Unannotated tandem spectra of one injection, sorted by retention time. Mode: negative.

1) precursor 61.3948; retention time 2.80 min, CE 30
[
(61.395, 66)
(61.853, 100)
]

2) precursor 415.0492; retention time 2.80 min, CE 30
[
(61.987, 12)
(71.012, 3)
(115.003, 15)
(175.024, 100)
]

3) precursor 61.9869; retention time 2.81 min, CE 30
[
(61.987, 100)
]

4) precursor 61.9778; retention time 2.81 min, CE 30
[
(61.987, 100)
]

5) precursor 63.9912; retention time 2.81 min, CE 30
[
(63.991, 100)
]

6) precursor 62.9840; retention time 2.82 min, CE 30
[
(62.984, 100)
(62.991, 29)
]

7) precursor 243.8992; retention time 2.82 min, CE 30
[
(61.987, 100)
(197.906, 43)
(243.899, 41)
]

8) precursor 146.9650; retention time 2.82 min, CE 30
[
(61.987, 100)
]

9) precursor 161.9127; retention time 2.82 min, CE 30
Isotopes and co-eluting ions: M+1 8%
[
(61.987, 6)
(115.920, 100)
(161.913, 29)
]

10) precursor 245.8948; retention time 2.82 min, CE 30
[
(61.987, 100)
(199.901, 41)
(245.895, 43)
]

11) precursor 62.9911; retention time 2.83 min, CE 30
[
(62.984, 100)
(62.991, 29)
]

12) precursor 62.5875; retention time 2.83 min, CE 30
[
(61.987, 100)
(62.984, 3)
(62.991, 1)
]

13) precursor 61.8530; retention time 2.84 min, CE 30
[
(61.987, 100)
]

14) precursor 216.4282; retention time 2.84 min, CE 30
[
(59.013, 88)
(85.028, 44)
(124.890, 100)
(130.155, 25)
(144.057, 23)
(157.014, 26)
(188.894, 98)
]

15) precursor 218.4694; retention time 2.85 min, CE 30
[
(50.561, 91)
(149.309, 100)
(183.940, 99)
(192.962, 99)
]

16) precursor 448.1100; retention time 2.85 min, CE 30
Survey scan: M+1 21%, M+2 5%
[
(61.987, 100)
]

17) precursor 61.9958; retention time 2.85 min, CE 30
[
(61.987, 100)
]

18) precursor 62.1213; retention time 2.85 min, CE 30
[
(61.987, 100)
]

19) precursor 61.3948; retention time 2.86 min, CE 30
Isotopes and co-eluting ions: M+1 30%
[
(61.392, 23)
(61.396, 58)
(61.578, 25)
(61.853, 100)
]

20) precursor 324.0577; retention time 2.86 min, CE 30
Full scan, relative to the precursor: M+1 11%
[
(61.987, 100)
(175.024, 7)
]

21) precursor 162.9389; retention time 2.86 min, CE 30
[
(61.987, 100)
(116.920, 35)
]

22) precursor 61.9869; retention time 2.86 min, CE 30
[
(61.987, 100)
]

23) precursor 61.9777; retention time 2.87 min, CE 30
[
(61.987, 100)
]

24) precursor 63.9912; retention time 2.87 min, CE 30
[
(63.991, 100)
]

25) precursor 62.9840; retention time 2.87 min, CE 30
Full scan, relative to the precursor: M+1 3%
[
(62.984, 100)
(62.991, 29)
]

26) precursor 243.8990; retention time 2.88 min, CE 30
[
(61.987, 100)
(197.906, 43)
(243.899, 41)
]

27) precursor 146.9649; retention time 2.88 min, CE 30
[
(61.987, 100)
]

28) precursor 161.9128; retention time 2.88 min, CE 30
[
(61.987, 6)
(115.920, 100)
(161.913, 31)
]

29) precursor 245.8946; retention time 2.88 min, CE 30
[
(61.987, 100)
(199.901, 40)
(245.895, 45)
]

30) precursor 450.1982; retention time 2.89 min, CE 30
[
(61.987, 100)
(63.991, 11)
]

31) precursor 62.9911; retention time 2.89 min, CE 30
[
(62.984, 100)
(62.991, 30)
]

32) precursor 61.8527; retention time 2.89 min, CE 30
[
(61.987, 100)
]

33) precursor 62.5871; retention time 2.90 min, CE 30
[
(61.987, 100)
(62.984, 3)
(62.991, 1)
]

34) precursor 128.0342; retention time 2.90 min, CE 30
[
(68.689, 1)
(128.034, 100)
]

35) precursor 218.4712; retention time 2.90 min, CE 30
[
(72.735, 88)
(83.163, 100)
(129.787, 90)
]

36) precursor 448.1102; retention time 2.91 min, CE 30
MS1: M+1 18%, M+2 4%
[
(61.987, 100)
]

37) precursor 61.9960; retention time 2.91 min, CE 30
[
(61.987, 100)
]

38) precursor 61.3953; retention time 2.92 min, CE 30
[
(61.392, 12)
(61.396, 72)
(61.579, 18)
(61.853, 100)
]

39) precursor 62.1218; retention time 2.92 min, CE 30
[
(61.987, 100)
]

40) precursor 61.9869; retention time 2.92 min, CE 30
[
(61.987, 100)
]

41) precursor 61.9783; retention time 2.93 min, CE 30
[
(61.987, 100)
]

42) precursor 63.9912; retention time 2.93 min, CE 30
[
(63.991, 100)
]

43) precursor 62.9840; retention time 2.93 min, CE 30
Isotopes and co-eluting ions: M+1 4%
[
(62.984, 100)
(62.991, 30)
]

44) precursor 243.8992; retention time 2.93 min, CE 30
[
(61.987, 100)
(197.906, 45)
(243.899, 46)
]

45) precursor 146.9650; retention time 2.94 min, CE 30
[
(61.987, 100)
]

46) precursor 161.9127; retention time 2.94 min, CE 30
[
(61.987, 6)
(115.920, 100)
(161.913, 31)
]

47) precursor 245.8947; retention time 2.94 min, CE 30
[
(61.987, 100)
(199.901, 40)
(245.895, 45)
]

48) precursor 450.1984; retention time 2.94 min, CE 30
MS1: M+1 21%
[
(61.987, 100)
(63.991, 8)
]

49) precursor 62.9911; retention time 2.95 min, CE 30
[
(62.984, 100)
(62.991, 31)
]

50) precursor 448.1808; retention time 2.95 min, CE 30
[
(61.987, 100)
]

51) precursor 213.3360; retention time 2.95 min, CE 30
[
(61.987, 75)
(103.919, 100)
(149.115, 3)
(149.912, 69)
(195.905, 20)
]

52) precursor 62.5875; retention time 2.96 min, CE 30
[
(61.987, 100)
(62.984, 3)
(62.991, 1)
]

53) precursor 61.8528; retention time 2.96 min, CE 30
[
(61.987, 100)
]

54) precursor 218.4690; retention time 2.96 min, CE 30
[
(61.949, 85)
(74.545, 93)
(75.117, 96)
(76.375, 96)
(101.809, 100)
(155.491, 97)
(168.712, 87)
]

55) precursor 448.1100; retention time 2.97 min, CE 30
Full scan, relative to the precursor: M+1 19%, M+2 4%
[
(61.987, 100)
]

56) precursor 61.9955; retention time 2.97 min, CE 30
[
(61.987, 100)
]

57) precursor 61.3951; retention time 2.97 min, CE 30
[
(61.393, 47)
(61.397, 75)
(61.578, 34)
(61.590, 27)
(61.851, 100)
(61.855, 41)
]

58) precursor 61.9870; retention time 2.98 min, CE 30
[
(61.987, 100)
]

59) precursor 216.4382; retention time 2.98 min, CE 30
[
(76.960, 23)
(124.890, 100)
(188.894, 38)
]

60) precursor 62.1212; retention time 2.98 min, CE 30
[
(61.987, 100)
]

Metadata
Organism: Arabidopsis thaliana
Instrument: Thermo Q Exactive HF hybrid Orbitrap
Method: HILIC amide, negative mode
Material: plant tissue
Project: Arabidopsis Nit1 knockout metabolomics
